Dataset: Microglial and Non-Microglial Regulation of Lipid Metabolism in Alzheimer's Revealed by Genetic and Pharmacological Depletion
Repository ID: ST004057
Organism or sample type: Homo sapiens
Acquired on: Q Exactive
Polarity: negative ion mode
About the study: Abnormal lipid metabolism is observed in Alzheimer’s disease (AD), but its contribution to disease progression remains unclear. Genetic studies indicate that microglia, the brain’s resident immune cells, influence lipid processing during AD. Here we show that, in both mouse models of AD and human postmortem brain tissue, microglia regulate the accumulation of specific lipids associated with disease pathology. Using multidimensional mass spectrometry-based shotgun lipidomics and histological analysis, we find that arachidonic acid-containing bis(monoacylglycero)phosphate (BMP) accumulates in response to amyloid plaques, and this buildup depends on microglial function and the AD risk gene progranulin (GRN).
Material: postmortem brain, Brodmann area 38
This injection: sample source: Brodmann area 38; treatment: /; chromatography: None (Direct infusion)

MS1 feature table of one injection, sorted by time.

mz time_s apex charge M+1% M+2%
617.867 96 5.7e4 - - -
828.568 96 5.4e4 - - -
912.516 96 5.3e4 - - -
773.546 96 5.3e4 - - -
805.495 96 5.1e4 - - -
854.547 96 4.8e4 - - -
868.595 96 4.6e4 - - -
701.486 96 4.5e4 - - -
618.875 96 4.2e4 - - -
717.465 96 4.2e4 - - -
930.626 96 4.2e4 - - -
636.346 96 4.1e4 - - -
701.415 96 3.6e4 - - -
880.506 96 3.6e4 - - -
744.429 97 4.3e4 - - -
583.282 97 4.3e4 - - -
803.513 98 4.1e4 - - -
759.494 98 3.0e4 - - -
627.526 98 3.0e4 - - -
869.547 99 5.1e4 - - -
557.315 99 3.9e4 - - -
824.494 99 3.2e4 - - -
589.492 99 2.7e4 - - -
696.600 99 3.5e4 - - -
558.278 100 5.2e4 - - -
975.913 100 5.0e4 - - -
567.530 100 4.6e4 - - -
871.545 100 3.6e4 - - -
634.367 100 2.8e4 - - -
839.591 101 3.3e4 - - -
723.511 102 3.1e4 - - -
752.508 103 3.9e4 - - -
753.556 103 3.4e4 - - -
661.541 103 3.3e4 - - -
698.464 103 4.5e4 - - -
915.580 103 4.5e4 - - -
578.439 103 4.3e4 - - -
728.553 103 3.5e4 - - -
908.529 103 2.9e4 - - -
894.617 104 3.9e4 - - -
783.531 104 3.5e4 - - -
744.429 104 3.4e4 - - -
737.438 104 3.0e4 - - -
900.514 104 5.4e4 - - -
753.485 104 4.2e4 - - -
871.563 104 4.1e4 - - -
946.484 104 3.6e4 - - -
560.449 104 2.8e4 - - -
809.930 105 4.7e4 - - -
762.514 105 4.1e4 - - -
743.536 105 3.3e4 - - -
759.495 105 3.2e4 - - -
574.473 105 3.2e4 - - -
767.557 106 4.5e4 - - -
813.577 107 3.4e4 - - -
973.829 108 4.5e4 - - -
575.942 108 3.4e4 - - -
573.479 108 4.6e4 - - -
944.504 108 4.3e4 - - -
686.851 109 5.6e4 - - -
858.920 109 4.9e4 - - -
864.495 109 4.7e4 - - -
934.522 109 4.5e4 - - -
793.528 109 4.4e4 - - -
868.595 109 4.4e4 - - -
951.528 109 4.1e4 - - -
701.525 109 4.0e4 - - -
683.465 109 3.7e4 - - -
843.530 109 3.2e4 - - -
818.575 109 5.5e4 - - -
762.515 109 5.1e4 - - -
660.547 109 5.0e4 - - -
607.467 109 3.7e4 - - -
770.498 109 3.6e4 - - -
768.507 109 3.3e4 - - -
800.516 110 5.5e4 - - -
776.935 110 4.9e4 - - -
744.429 110 4.3e4 - - -
698.966 110 4.2e4 - - -
805.550 110 5.4e4 - - -
854.490 110 5.2e4 - - -
852.497 110 5.1e4 - - -
627.526 110 5.1e4 - - -
880.527 110 3.9e4 - - -
816.510 110 3.6e4 - - -
874.501 110 3.5e4 - - -
918.494 110 3.5e4 - - -
585.483 111 5.3e4 - - -
636.346 111 5.2e4 - - -
834.488 111 5.1e4 - - -
634.943 111 5.0e4 - - -
610.446 111 4.9e4 - - -
617.868 111 4.6e4 - - -
908.529 111 4.5e4 - - -
912.516 111 4.4e4 - - -
718.460 111 4.1e4 - - -
916.493 111 3.7e4 - - -
821.561 111 4.5e4 - - -
736.387 113 5.4e4 - - -
926.418 113 4.9e4 - - -
979.556 113 4.2e4 - - -
800.493 113 4.1e4 - - -
933.527 113 5.4e4 - - -
558.327 113 4.0e4 - - -
826.427 113 3.8e4 - - -
982.835 113 3.0e4 - - -
552.268 114 5.6e4 - - -
602.514 114 4.9e4 - - -
886.500 114 4.9e4 - - -
558.309 114 4.0e4 - - -
965.515 114 3.1e4 - - -
753.487 114 5.7e4 - - -
592.860 114 4.7e4 - - -
730.496 114 3.7e4 - - -
934.655 115 4.5e4 - - -
557.315 115 4.5e4 - - -
845.639 115 4.3e4 - - -
758.928 116 5.3e4 - - -
777.520 116 4.7e4 - - -
760.542 116 4.5e4 - - -
903.598 116 3.7e4 - - -
768.540 116 3.3e4 - - -
791.499 116 3.0e4 - - -
877.619 116 3.0e4 - - -
753.989 116 4.4e4 - - -
756.511 116 4.1e4 - - -
773.546 116 4.1e4 - - -
718.387 116 3.7e4 - - -
790.932 116 3.4e4 - - -
839.590 117 4.4e4 - - -
852.528 117 3.7e4 - - -
776.430 117 3.9e4 - - -
943.499 117 3.1e4 - - -
908.530 117 2.7e4 - - -
915.634 118 4.6e4 - - -
768.508 118 3.7e4 - - -
930.626 118 4.6e4 - - -
675.442 118 4.6e4 - - -
728.554 118 4.1e4 - - -
737.437 118 4.0e4 - - -
783.531 119 3.8e4 - - -
767.392 119 3.8e4 - - -
918.655 119 3.4e4 - - -
718.460 119 3.2e4 - - -
589.492 119 2.9e4 - - -
991.913 119 2.7e4 - - -
696.600 119 4.0e4 - - -
751.521 119 3.3e4 - - -
616.357 119 3.2e4 - - -
828.568 120 2.8e4 - - -
575.942 120 4.0e4 - - -
821.559 120 2.8e4 - - -
738.954 121 3.8e4 - - -
976.920 122 4.0e4 - - -
933.526 122 3.7e4 - - -
617.941 122 5.0e4 - - -
584.946 122 4.9e4 - - -
573.479 122 4.6e4 - - -
790.932 122 4.5e4 - - -
755.535 122 4.2e4 - - -
946.484 122 3.8e4 - - -
618.875 122 3.8e4 - - -
660.443 122 3.6e4 - - -
682.440 122 3.1e4 - - -
912.516 123 4.5e4 - - -
627.526 123 4.4e4 - - -
845.639 123 4.1e4 - - -
617.867 123 3.6e4 - - -
918.493 123 3.2e4 - - -
809.930 125 5.4e4 - - -
878.490 125 4.7e4 - - -
782.489 125 4.6e4 - - -
934.934 125 4.2e4 - - -
758.928 125 3.7e4 - - -
624.948 125 3.6e4 - - -
610.446 125 5.2e4 - - -
608.947 125 4.9e4 - - -
578.440 125 4.3e4 - - -
558.327 125 3.6e4 - - -
744.429 125 3.6e4 - - -
740.507 126 5.6e4 - - -
558.950 126 4.8e4 - - -
762.515 126 4.2e4 - - -
643.549 127 5.5e4 - - -
905.650 127 5.4e4 - - -
859.926 127 5.3e4 - - -
839.590 127 5.0e4 - - -
753.486 128 5.5e4 - - -
872.530 128 5.1e4 - - -
841.529 128 4.8e4 - - -
842.540 128 4.6e4 - - -
934.655 128 4.5e4 - - -
755.535 128 4.4e4 - - -
886.500 128 4.4e4 - - -
592.860 128 4.2e4 - - -
854.492 128 4.2e4 - - -
751.521 128 3.9e4 - - -
901.619 128 3.6e4 - - -
783.532 128 3.6e4 - - -
915.635 128 3.5e4 - - -
743.535 128 3.4e4 - - -
659.443 128 3.0e4 - - -
827.556 129 5.1e4 - - -
728.506 129 3.8e4 - - -
718.387 129 3.8e4 - - -
871.545 129 2.9e4 - - -
701.525 129 2.8e4 - - -
737.437 129 2.8e4 - - -
868.521 129 5.6e4 - - -
698.966 129 5.5e4 - - -
847.545 129 3.9e4 - - -
616.357 130 4.2e4 - - -
743.435 131 4.6e4 - - -
767.393 131 3.3e4 - - -
908.529 131 3.3e4 - - -
680.569 131 3.2e4 - - -
558.278 131 4.3e4 - - -
683.465 131 4.0e4 - - -
752.842 132 4.3e4 - - -
691.939 132 3.8e4 - - -
608.946 132 3.5e4 - - -
803.513 132 5.1e4 - - -
581.868 132 4.9e4 - - -
685.585 132 4.0e4 - - -
864.531 132 3.5e4 - - -
872.833 133 4.8e4 - - -
768.507 133 4.7e4 - - -
636.346 133 4.3e4 - - -
564.531 133 4.0e4 - - -
861.634 133 3.5e4 - - -
720.431 133 3.3e4 - - -
793.431 133 4.5e4 - - -
821.560 133 4.3e4 - - -
744.429 133 4.2e4 - - -
660.443 133 3.4e4 - - -
710.945 133 2.9e4 - - -
808.925 134 4.8e4 - - -
740.479 134 4.8e4 - - -
590.946 134 4.4e4 - - -
643.428 134 3.9e4 - - -
754.490 134 5.6e4 - - -
690.939 134 4.0e4 - - -
783.531 134 3.9e4 - - -
701.414 134 3.2e4 - - -
845.560 136 5.6e4 - - -
901.620 136 4.1e4 - - -
790.932 136 4.1e4 - - -
943.795 136 5.7e4 - - -
880.526 136 5.3e4 - - -
610.446 136 4.6e4 - - -
841.529 136 4.5e4 - - -
793.528 136 4.4e4 - - -
976.921 136 4.2e4 - - -
810.938 136 4.1e4 - - -
759.495 136 3.9e4 - - -
919.537 136 3.5e4 - - -
905.650 137 5.6e4 - - -
915.635 137 5.5e4 - - -
854.575 137 5.2e4 - - -
728.506 137 5.2e4 - - -
658.943 137 5.1e4 - - -
800.494 137 4.8e4 - - -
915.581 137 4.3e4 - - -
933.526 137 4.2e4 - - -
680.569 137 4.2e4 - - -
753.486 137 3.8e4 - - -
839.590 137 3.6e4 - - -
889.555 139 4.8e4 - - -
979.556 139 3.9e4 - - -
660.547 140 5.2e4 - - -
912.516 140 5.2e4 - - -
782.489 140 5.1e4 - - -
816.510 140 4.9e4 - - -
643.441 140 4.4e4 - - -
582.373 140 4.2e4 - - -
878.490 140 5.4e4 - - -
616.358 140 4.9e4 - - -
773.546 140 4.9e4 - - -
696.600 140 4.4e4 - - -
793.592 140 4.2e4 - - -
845.639 140 4.1e4 - - -
584.946 140 3.9e4 - - -
624.948 140 3.9e4 - - -
629.486 140 3.8e4 - - -
800.516 141 4.8e4 - - -
680.951 141 4.0e4 - - -
973.830 141 5.7e4 - - -
885.496 141 5.2e4 - - -
560.449 141 4.9e4 - - -
756.511 141 4.4e4 - - -
740.421 141 4.0e4 - - -
776.429 141 3.9e4 - - -
590.946 141 3.0e4 - - -
760.542 142 5.0e4 - - -
678.357 142 5.5e4 - - -
618.875 142 5.2e4 - - -
660.443 142 3.9e4 - - -
634.367 142 3.7e4 - - -
580.860 143 5.6e4 - - -
872.834 143 5.0e4 - - -
770.500 143 4.8e4 - - -
934.935 143 4.6e4 - - -
718.460 143 4.1e4 - - -
783.530 143 3.6e4 - - -
617.868 144 4.0e4 - - -
828.569 144 3.3e4 - - -
759.494 144 3.3e4 - - -
696.367 145 4.8e4 - - -
874.502 145 3.3e4 - - -
852.497 145 3.0e4 - - -
854.511 146 4.4e4 - - -
737.438 146 4.1e4 - - -
752.842 147 4.9e4 - - -
740.480 148 5.4e4 - - -
762.515 148 5.0e4 - - -
617.942 148 4.6e4 - - -
905.650 148 4.1e4 - - -
946.485 148 4.1e4 - - -
810.938 148 3.6e4 - - -
578.296 148 3.5e4 - - -
903.536 148 3.4e4 - - -
951.528 148 3.4e4 - - -
590.946 148 3.2e4 - - -
975.914 148 5.0e4 - - -
798.558 148 4.1e4 - - -
578.439 148 4.1e4 - - -
660.949 148 3.8e4 - - -
773.486 148 3.0e4 - - -
558.950 149 5.2e4 - - -
744.428 149 3.8e4 - - -
607.883 149 5.6e4 - - -
943.796 149 4.9e4 - - -
756.511 149 4.9e4 - - -
581.868 149 4.4e4 - - -
753.486 149 4.4e4 - - -
618.875 149 4.2e4 - - -
861.634 149 4.2e4 - - -
934.655 149 4.1e4 - - -
988.837 149 4.0e4 - - -
808.925 149 3.8e4 - - -
864.531 149 3.8e4 - - -
683.465 149 3.6e4 - - -
788.575 149 3.6e4 - - -
880.527 149 3.5e4 - - -
718.387 149 3.5e4 - - -
700.478 150 5.3e4 - - -
617.868 150 4.3e4 - - -
740.421 150 4.0e4 - - -
767.393 150 3.1e4 - - -
593.445 151 4.5e4 - - -
843.530 151 4.2e4 - - -
755.536 151 3.8e4 - - -
794.943 151 3.5e4 - - -
752.507 151 4.7e4 - - -
690.939 151 4.1e4 1 69 -
730.496 151 4.0e4 - - -
982.835 151 3.3e4 - - -
770.499 152 3.8e4 - - -
767.558 153 3.8e4 - - -
803.514 153 3.6e4 - - -
604.860 153 3.8e4 - - -
643.549 154 5.1e4 - - -
809.930 154 3.9e4 - - -
652.340 154 3.2e4 - - -
858.921 155 4.9e4 - - -
584.946 155 4.0e4 - - -
988.836 155 3.9e4 - - -
718.460 155 3.4e4 - - -
915.580 156 5.4e4 - - -
848.501 156 5.2e4 - - -
728.554 156 4.4e4 - - -
839.590 156 4.3e4 - - -
889.554 156 4.2e4 - - -
740.480 156 4.0e4 - - -
759.495 156 3.6e4 - - -
573.479 156 3.4e4 - - -
979.556 156 5.5e4 - - -
728.505 156 5.3e4 - - -
800.516 156 4.9e4 - - -
743.536 156 4.8e4 - - -
908.530 156 4.7e4 - - -
751.521 156 4.7e4 - - -
558.278 156 4.7e4 - - -
634.367 156 4.5e4 - - -
566.518 156 4.0e4 - - -
934.522 158 3.2e4 - - -
934.934 158 4.0e4 - - -
698.966 159 5.6e4 - - -
918.653 159 5.6e4 - - -
885.496 159 5.3e4 - - -
862.646 159 4.3e4 - - -
809.931 159 4.3e4 - - -
578.440 159 4.2e4 - - -
756.511 159 3.5e4 - - -
854.490 159 3.3e4 - - -
723.490 159 5.2e4 - - -
871.546 159 3.9e4 - - -
856.525 159 3.5e4 - - -
944.504 159 3.4e4 - - -
752.842 159 3.0e4 - - -
